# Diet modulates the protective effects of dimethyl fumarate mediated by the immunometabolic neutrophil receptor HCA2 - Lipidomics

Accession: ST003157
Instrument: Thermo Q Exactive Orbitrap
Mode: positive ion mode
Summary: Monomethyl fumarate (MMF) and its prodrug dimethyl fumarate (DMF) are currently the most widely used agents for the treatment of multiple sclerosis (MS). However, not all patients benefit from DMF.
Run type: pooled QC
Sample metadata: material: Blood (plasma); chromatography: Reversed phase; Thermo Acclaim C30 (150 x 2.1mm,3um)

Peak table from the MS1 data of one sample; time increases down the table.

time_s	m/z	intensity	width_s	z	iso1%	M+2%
254	424.283	6.5e5	7	1	23	7
254	406.293	5.6e5	7	1	23	-
254	266.173	5.2e5	7	1	15	-
254	771.648	5.0e5	6	1	51	-
254	250.178	2.6e5	7	1	17	-
254	406.330	2.6e5	46	1	28	-
254	389.974	2.3e5	60	1	12	-
254	445.376	1.5e5	9	-	-	-
254	431.385	1.5e5	7	1	28	-
255	628.197	1.4e6	8	1	57	42
255	366.220	1.6e5	8	-	-	-
255	371.102	1.4e5	9	1	29	-
257	585.273	6.0e5	9	1	34	7
257	508.379	3.2e5	10	1	31	-
257	299.140	1.4e5	7	1	16	-
257	651.219	1.3e5	7	1	37	-
257	607.255	1.3e5	8	1	33	-
258	629.236	1.2e5	7	1	34	-
263	560.371	1.3e6	11	1	30	5
263	501.297	3.0e5	10	1	24	-
263	532.376	2.5e5	11	1	30	-
263	520.378	1.6e5	10	1	28	-
264	510.394	2.2e6	11	1	28	5
264	489.315	2.4e5	8	1	31	-
264	511.297	2.1e5	8	1	30	-
264	602.420	1.4e5	11	1	31	-
264	466.331	1.4e5	8	1	22	-
266	793.631	1.3e6	8	1	50	13
266	710.201	5.9e5	8	1	58	39
266	362.304	5.6e5	10	1	23	-
266	771.649	5.1e5	7	1	52	15
266	266.173	4.2e5	10	1	13	-
266	250.178	2.7e5	10	1	18	-
266	536.410	1.3e5	11	1	31	-
266	431.386	1.3e5	10	-	-	-
266	334.309	1.1e5	10	1	27	-
269	678.475	3.6e5	12	1	43	13
274	672.468	1.5e5	11	1	39	-
274	503.332	1.3e5	11	1	31	-
280	429.213	5.2e5	7	1	21	-
282	955.596	2.0e5	7	1	62	-
282	720.462	1.4e5	7	1	47	-
282	950.644	1.2e5	8	1	56	-
282	457.962	1.2e5	60	-	-	-
282	698.480	1.1e5	9	1	42	-
283	339.155	1.6e5	11	1	23	-
283	1029.682	1.3e5	11	1	61	-
285	518.325	1.7e5	11	1	23	-
285	782.572	1.4e5	30	-	-	-
289	574.386	2.3e6	9	1	32	6
289	578.419	1.5e6	10	1	32	7
289	644.428	1.4e6	7	1	33	7
289	619.483	7.3e5	10	1	36	8
289	641.465	6.1e5	9	1	36	7
289	600.402	4.3e5	9	1	40	-
289	310.311	3.7e5	7	1	19	-
289	515.312	3.3e5	9	1	26	-
289	534.393	1.5e5	9	-	-	-
289	316.189	1.3e5	28	-	-	-
289	642.374	1.3e5	10	-	-	-
289	332.293	1.3e5	7	-	-	-
290	622.446	3.2e6	10	1	35	8
290	702.215	3.2e5	9	-	-	-
290	703.216	2.4e5	9	1	66	-
290	379.282	1.5e5	7	-	-	-
290	712.415	1.2e5	9	1	43	-
292	413.267	2.6e5	17	1	25	-
293	667.480	1.3e5	10	1	39	-
295	645.498	3.2e5	13	1	40	9
297	393.298	7.1e5	9	1	23	-
297	1316.737	1.2e5	8	1	66	-
300	604.435	3.8e5	10	1	38	-
300	473.319	2.7e5	7	1	33	-
300	1011.618	2.1e5	7	1	54	-
300	1006.665	2.0e5	7	1	64	-
300	461.183	1.2e5	9	-	-	-
300	368.425	1.1e5	7	-	-	-
302	511.284	8.4e5	9	1	31	-
302	647.260	7.0e5	9	1	32	6
302	999.580	6.7e5	6	1	60	28
302	579.272	6.5e5	9	1	29	-
302	552.311	6.4e5	9	1	29	-
302	1067.568	3.2e5	6	1	53	28
302	369.352	3.2e5	8	1	26	-
302	715.247	3.2e5	9	1	31	-
302	783.235	2.2e5	9	-	-	-
302	1135.555	2.0e5	8	1	56	23
302	878.270	1.7e5	9	1	42	-
302	851.223	1.6e5	9	1	38	-
302	495.301	1.4e5	7	-	-	-
302	637.231	1.4e5	9	1	31	36
302	661.275	1.3e5	9	1	35	-
302	569.243	1.3e5	8	1	37	40
302	1203.545	1.2e5	6	1	60	-
302	729.263	1.2e5	8	1	41	-
302	1057.539	1.2e5	6	1	56	-
302	797.251	1.1e5	9	1	47	-
303	866.220	1.4e5	6	1	63	67
312	633.498	1.6e5	8	1	33	-
314	939.598	1.5e6	8	1	62	23
314	955.572	1.4e6	8	1	61	25
314	934.644	1.2e6	8	1	61	19
314	980.134	1.7e5	26	2	96	-
314	980.385	1.5e5	26	-	-	-
314	947.366	1.4e5	52	-	-	-
314	1001.897	1.1e5	27	2	117	-
315	958.371	1.5e5	35	-	-	-
315	1013.658	1.5e5	32	-	-	-
316	969.378	1.5e5	38	-	-	-
316	1002.147	1.5e5	26	-	-	-
316	990.889	1.4e5	25	2	86	-
316	1012.903	1.1e5	26	2	101	-
318	1025.167	1.7e5	26	-	-	-
318	958.120	1.6e5	40	-	-	-
318	925.352	1.1e5	49	-	-	-
319	969.127	1.6e5	37	-	-	-
319	592.435	1.4e5	13	1	38	-
319	866.070	1.2e5	53	-	-	-
319	936.359	1.2e5	38	-	-	-
320	979.883	1.4e5	35	-	-	-
320	1035.923	1.2e5	23	-	-	-
320	1013.154	1.1e5	44	-	-	-
322	564.440	3.1e5	13	1	31	-
322	566.419	3.1e5	11	1	34	-
322	991.644	1.6e5	32	2	120	-
323	538.424	9.1e5	13	1	32	6
323	968.876	1.4e5	37	-	-	-
323	560.406	1.4e5	11	1	33	-
325	991.896	2.0e5	33	2	77	-
325	1003.154	2.0e5	30	-	-	-
325	1002.903	1.9e5	30	2	84	-
325	1013.910	1.7e5	30	2	91	-
325	936.107	1.6e5	42	-	-	-
325	981.392	1.6e5	32	-	-	-
325	1014.161	1.6e5	30	-	-	-
325	957.870	1.3e5	40	-	-	-
325	1036.174	1.2e5	26	2	75	-
325	877.077	1.1e5	25	-	-	-
326	969.883	2.0e5	40	-	-	-
326	924.850	1.1e5	43	-	-	-
328	914.094	1.2e5	46	-	-	-
329	700.496	1.2e5	19	1	43	-
329	451.340	1.1e5	9	-	-	-
330	969.632	1.7e5	37	2	122	-
330	946.863	1.3e5	46	-	-	-
330	992.650	1.2e5	35	-	-	-
332	980.890	2.0e5	36	1	28	-
332	947.114	1.5e5	43	2	126	-
332	935.856	1.3e5	45	-	-	-
333	959.128	2.0e5	43	-	-	-
333	981.141	2.0e5	39	1	16	-
333	776.235	1.7e5	8	1	74	55
333	590.456	1.2e5	12	1	32	-
333	948.625	1.1e5	40	-	-	-
334	958.877	2.0e5	42	1	23	-
334	970.386	1.7e5	33	-	-	-
338	948.122	2.1e5	41	-	-	-
338	936.864	1.9e5	39	-	-	-
340	937.115	2.1e5	36	-	-	-
340	986.982	1.7e5	28	-	-	-
340	1001.655	1.5e5	38	-	-	-
341	651.385	3.3e5	9	1	41	-
341	947.870	2.3e5	42	2	70	-
341	624.448	2.1e5	9	1	42	-
341	774.566	2.1e5	31	1	53	-
341	925.857	1.8e5	39	-	-	-
341	915.102	1.7e5	24	-	-	-
341	959.378	1.6e5	42	-	-	-
341	925.100	1.5e5	46	2	102	-
341	892.585	1.3e5	35	-	-	-
341	914.345	1.2e5	52	2	126	-
341	1016.334	1.2e5	31	-	-	-
341	853.645	1.1e5	8	1	49	-
343	903.844	1.7e5	19	-	-	-
343	937.366	1.2e5	40	-	-	-
344	647.513	3.5e6	10	1	39	9
344	669.495	1.4e6	10	1	39	9
344	480.278	5.9e5	10	1	28	-
344	441.298	2.2e5	40	-	-	-
344	936.611	1.8e5	43	-	-	-
344	462.267	1.7e5	10	-	-	-
344	902.836	1.3e5	43	-	-	-
344	737.483	1.3e5	12	-	-	-
346	782.498	1.4e6	10	1	48	13
346	755.561	1.3e6	10	1	51	16
346	760.516	1.1e6	10	1	46	11
346	850.485	4.1e5	10	1	53	20
346	738.534	3.5e5	10	1	46	-
346	918.473	3.5e5	12	1	47	19
346	498.289	3.4e5	10	-	-	-
346	986.461	1.6e5	10	-	-	-
346	840.457	1.3e5	8	-	-	-
346	926.360	1.2e5	38	-	-	-
346	1054.448	1.1e5	7	-	-	-
348	650.476	4.7e6	13	1	40	9
348	672.458	8.6e5	11	1	44	9
348	776.580	2.9e5	11	1	46	-
348	942.621	1.5e5	26	3	101	-
348	877.578	1.4e5	52	2	53	-
348	927.945	1.4e5	22	-	-	-
